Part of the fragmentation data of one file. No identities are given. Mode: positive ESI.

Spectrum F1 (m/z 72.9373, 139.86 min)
strong (>30%): 44.0490 55.9341 72.9368
medium (5-30%): 42.0338 43.0181 45.0334 45.0523 45.2341 56.1704

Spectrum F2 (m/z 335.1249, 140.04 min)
strong (>30%): 166.8634 335.1245
medium (5-30%): 90.9764 149.0239 198.9759 258.9868 278.2062 288.9975 289.1708
weak (<5%): 100.1105 166.9133 216.1321 260.9572

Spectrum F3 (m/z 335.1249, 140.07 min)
strong (>30%): 90.9749 91.0531 184.8860 258.9843 303.1361 335.1227
medium (5-30%): 87.0972 96.9340 119.0817 209.0736 210.9838 241.1499 317.2711
weak (<5%): 261.0989 329.1745

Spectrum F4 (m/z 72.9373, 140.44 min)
strong (>30%): 41.0381 44.0487 45.0326 55.9345 72.9369
medium (5-30%): 42.9992 43.0549 56.1350 56.1440
weak (<5%): 45.0587 57.0579 68.1235

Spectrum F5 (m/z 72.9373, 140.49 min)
strong (>30%): 44.0497 45.0347 55.9342 72.9372
medium (5-30%): 42.0340 45.0523 55.0531
weak (<5%): 44.7975 56.5230

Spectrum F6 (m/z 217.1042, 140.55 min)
strong (>30%): 55.9340 73.0634 80.9464 156.8678 167.8604 217.1053
medium (5-30%): 51.9396 84.9366 140.8689 144.8639
weak (<5%): 144.9081

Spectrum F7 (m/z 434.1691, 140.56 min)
strong (>30%): 237.0789
medium (5-30%): 74.0941 163.0597 238.0797 311.0951
weak (<5%): 149.0548 230.9600 384.8597 385.1190

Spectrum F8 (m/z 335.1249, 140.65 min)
strong (>30%): 114.0667 217.1563 272.8350 335.1232
medium (5-30%): 46.0634 64.9762 91.0517 228.9034 231.0867 303.2204 305.2572
weak (<5%): 114.0986 217.2173 217.2326

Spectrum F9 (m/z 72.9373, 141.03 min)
strong (>30%): 44.0489 45.0334 55.9337 56.0492 70.0648
medium (5-30%): 41.0385 44.0126 46.0637 72.9363
weak (<5%): 42.0327 42.1450 44.1506 44.1653 56.4050 57.9330

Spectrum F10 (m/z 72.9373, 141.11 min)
strong (>30%): 44.0496 45.0337 55.9343 72.9371
medium (5-30%): 42.0337 57.0576 58.0297 58.0654
weak (<5%): 42.0080 42.6400 43.3209 44.0102 45.0592 45.2508

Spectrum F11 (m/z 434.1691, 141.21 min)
strong (>30%): 237.0775
medium (5-30%): 90.9760 119.0868 163.0583 164.0594 237.0175 238.0743 281.0453 336.2712 385.1192
weak (<5%): 74.0953 311.0883 342.3086 386.1088

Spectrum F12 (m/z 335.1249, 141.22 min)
strong (>30%): 201.8223 335.1218
medium (5-30%): 45.0331 254.2267
weak (<5%): 256.9892 333.2150

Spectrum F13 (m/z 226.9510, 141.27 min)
strong (>30%): 90.9774
medium (5-30%): 109.0655 134.9920 137.0082 167.8598 197.0302
weak (<5%): 167.0138

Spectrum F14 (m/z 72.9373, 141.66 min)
strong (>30%): 45.0328 55.9342 72.9364
medium (5-30%): 42.0084 43.0369 45.0164
weak (<5%): 55.9597

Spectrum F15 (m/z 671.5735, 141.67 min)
strong (>30%): 671.5703
medium (5-30%): 303.2263
weak (<5%): 46.0639 95.0844 123.1182 304.2322 427.1335 432.3661 457.8237 504.9060 519.2858

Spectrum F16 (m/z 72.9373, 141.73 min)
strong (>30%): 44.0501 44.9975 45.0338 55.9345 72.9363
medium (5-30%): 41.0389 42.0344 43.0167 43.0539 45.0540 70.0614

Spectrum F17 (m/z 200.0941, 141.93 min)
strong (>30%): 64.9765 72.9367 93.0581 108.0453 171.0916 200.0942
medium (5-30%): 67.9334 68.9151 86.0979 88.0737 130.0596 130.1605 156.0762 168.8621
weak (<5%): 65.0073 72.9538 108.0851 128.0566 141.9846 171.8521

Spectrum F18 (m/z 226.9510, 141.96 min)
strong (>30%): 90.9764
medium (5-30%): 111.1156 166.8623 167.0166
weak (<5%): 108.0490 194.8674 195.2188

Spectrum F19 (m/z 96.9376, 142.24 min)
strong (>30%): 56.0494 69.0437
medium (5-30%): 68.9322 69.9817

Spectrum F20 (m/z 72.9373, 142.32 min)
strong (>30%): 41.0390 45.0338 46.0659 55.9348 72.9371
weak (<5%): 42.0350 45.0659 55.9831

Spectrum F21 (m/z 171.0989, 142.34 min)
strong (>30%): 57.0687 97.9375 98.9613
medium (5-30%): 93.9759

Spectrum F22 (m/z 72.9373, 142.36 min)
strong (>30%): 55.9348 72.9371
medium (5-30%): 41.0380 44.0499 45.0343 56.0508
weak (<5%): 55.2106

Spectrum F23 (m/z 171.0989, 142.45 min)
strong (>30%): 41.0386 93.9733 94.9775 96.9362 143.8592
medium (5-30%): 51.9399 98.9621 143.8876
weak (<5%): 95.0237

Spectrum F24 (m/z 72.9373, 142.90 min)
strong (>30%): 42.0335 44.0501 45.0326 55.9338 72.9365
medium (5-30%): 41.0474 42.0687 56.0488 57.0578 70.0610
weak (<5%): 41.0369 42.0548 43.0165 44.0832 44.1621 45.0608 45.2035

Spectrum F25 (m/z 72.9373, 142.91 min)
strong (>30%): 44.0495 55.9340 72.9371
medium (5-30%): 41.0394 42.0347 44.4098 45.0328 46.0651 56.0492
weak (<5%): 58.0281 70.0622

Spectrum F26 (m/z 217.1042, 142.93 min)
strong (>30%): 142.9109 217.1028
medium (5-30%): 84.9372 122.0647 141.8688 142.9812 156.8652 157.0673 172.9870 184.9777
weak (<5%): 122.0835 140.8681 157.1051

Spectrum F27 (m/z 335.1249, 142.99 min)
strong (>30%): 335.1267
medium (5-30%): 80.9490 90.9764 258.9999
weak (<5%): 318.8035

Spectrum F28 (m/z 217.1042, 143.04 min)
strong (>30%): 69.0704 90.0443 156.8674 186.0415 217.1007
medium (5-30%): 55.9342 80.9446 140.8716 166.8613 174.0658 185.8585
weak (<5%): 90.0860 140.9032 145.8227 174.1023

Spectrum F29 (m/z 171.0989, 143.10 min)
strong (>30%): 51.9388 69.0700 87.9686 94.9690 97.9351 98.1057 98.9594 99.9438
medium (5-30%): 53.9476 84.0670 95.0539
weak (<5%): 98.9946 99.0137

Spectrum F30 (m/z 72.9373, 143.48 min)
strong (>30%): 44.0499 55.9345 72.9365
medium (5-30%): 41.0373 42.0328 42.9987 43.0172 44.0130 45.0331 45.0518 55.0531 58.0649
weak (<5%): 44.0794 44.1264 56.1860 70.0625

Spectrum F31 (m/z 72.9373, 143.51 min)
strong (>30%): 42.0334 44.0494 45.0334 55.9342 72.9367
medium (5-30%): 41.0382 43.0007 43.0174 43.0549 44.3659 45.0532 59.6378
weak (<5%): 43.0760 44.2270

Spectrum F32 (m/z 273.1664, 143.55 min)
strong (>30%): 164.8692 273.1640
medium (5-30%): 43.0542 137.8839 166.9238 168.8644 169.8699 184.8590
weak (<5%): 43.0668 115.0742 151.9831 164.9066 165.1751 167.8315 180.8981 241.1306

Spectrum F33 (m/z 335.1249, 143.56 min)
strong (>30%): 40.9614 47.0683 88.9774 258.9938 277.1678 335.1222
medium (5-30%): 228.9828 303.2092
weak (<5%): 40.9860

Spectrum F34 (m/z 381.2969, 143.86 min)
strong (>30%): 56.0125 64.9784 235.0273 381.2962
medium (5-30%): 185.0572 315.1565 323.9415 335.2853
weak (<5%): 173.0531 275.9472

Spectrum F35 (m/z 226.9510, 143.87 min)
strong (>30%): 90.9767
medium (5-30%): 73.0390 137.0052 167.0187 170.8667
weak (<5%): 194.9025

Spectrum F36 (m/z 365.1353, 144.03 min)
strong (>30%): 88.9775 365.1320
medium (5-30%): 97.0243 119.0852 185.0421 203.0543 216.1740 220.8825 224.9666 262.2116 307.2679 329.1481
weak (<5%): 89.0125 229.2176 240.2246 321.2071

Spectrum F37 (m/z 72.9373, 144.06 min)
strong (>30%): 44.0498 55.9340 72.9365
medium (5-30%): 42.0335 43.0003 43.0538 45.0339 45.0529 56.0484 70.0650
weak (<5%): 45.1732 57.0547 57.2572

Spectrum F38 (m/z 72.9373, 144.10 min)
strong (>30%): 44.0496 45.0327 72.9368
medium (5-30%): 43.0175 44.0129 45.0520 46.0643 55.9329 56.0499 57.0573
weak (<5%): 44.9981

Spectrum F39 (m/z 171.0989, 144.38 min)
strong (>30%): 53.9472 71.0482 78.9501 93.9734 94.9735 97.9401 98.9592 141.0598
medium (5-30%): 93.9912 138.1413
weak (<5%): 99.0070

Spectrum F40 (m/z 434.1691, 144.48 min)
strong (>30%): 237.0788
medium (5-30%): 71.0854 73.0469 85.0989 89.0568 163.0592 238.0767 359.8230
weak (<5%): 90.9743 100.1119 119.0832 150.0236 236.8760 340.8302 354.8157

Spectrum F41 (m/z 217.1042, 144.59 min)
strong (>30%): 55.9343 217.1051
medium (5-30%): 80.9465 90.9757 100.1101 140.8701 155.9424 156.8634 159.1117
weak (<5%): 140.9252

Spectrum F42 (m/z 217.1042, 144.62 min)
strong (>30%): 84.9610 141.8729 155.0647 156.8646 217.1012
medium (5-30%): 80.9452 98.9172 171.9151 173.0666 173.1244
weak (<5%): 141.9055

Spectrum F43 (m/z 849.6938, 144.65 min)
strong (>30%): 849.6917
medium (5-30%): 186.2210
weak (<5%): 69.0695 158.9641 284.9533 407.9203 595.4456 601.8195 653.8237 781.4415 781.5590

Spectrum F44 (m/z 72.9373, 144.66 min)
strong (>30%): 44.0493 55.9344 72.9369
medium (5-30%): 42.0334 43.0172 44.7209 45.0331
weak (<5%): 44.0733

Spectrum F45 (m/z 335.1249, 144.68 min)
strong (>30%): 60.0151 335.1234
medium (5-30%): 91.9782 154.9878 210.9291 219.1390 219.1685 224.0265 227.9812 290.8688 303.1394
weak (<5%): 60.0481 92.0008 224.0590 274.1784

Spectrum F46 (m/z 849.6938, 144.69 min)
strong (>30%): 849.6941
medium (5-30%): 186.2198
weak (<5%): 80.9432 226.9488 310.9291 321.7066 551.4933 781.5450 781.6091 802.5153 816.6312 843.8658 847.3371

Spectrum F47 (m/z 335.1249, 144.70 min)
strong (>30%): 258.9976 335.1210
medium (5-30%): 88.9747 147.0820 154.9862 219.1638
weak (<5%): 147.1142

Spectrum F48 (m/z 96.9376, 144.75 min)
strong (>30%): 51.0226 55.0537 55.9450
medium (5-30%): 64.9749

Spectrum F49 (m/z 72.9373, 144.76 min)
strong (>30%): 41.0386 43.0174 44.0503 45.0347 55.9342
medium (5-30%): 42.0346 57.0347 57.0576 72.9369
weak (<5%): 44.1792 44.3178

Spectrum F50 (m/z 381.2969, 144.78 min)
strong (>30%): 229.0663 282.2384 302.8132
medium (5-30%): 55.0539 187.1113 235.9054 247.1352 335.2603 381.3004
weak (<5%): 282.3221

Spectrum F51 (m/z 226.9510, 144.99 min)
strong (>30%): 90.9771
medium (5-30%): 81.0695 109.1033 167.0172
weak (<5%): 45.0218 73.0400 147.0155 165.0004

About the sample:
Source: Homo sapiens
Mass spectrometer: 6545 Q-TOF LC/MS
Data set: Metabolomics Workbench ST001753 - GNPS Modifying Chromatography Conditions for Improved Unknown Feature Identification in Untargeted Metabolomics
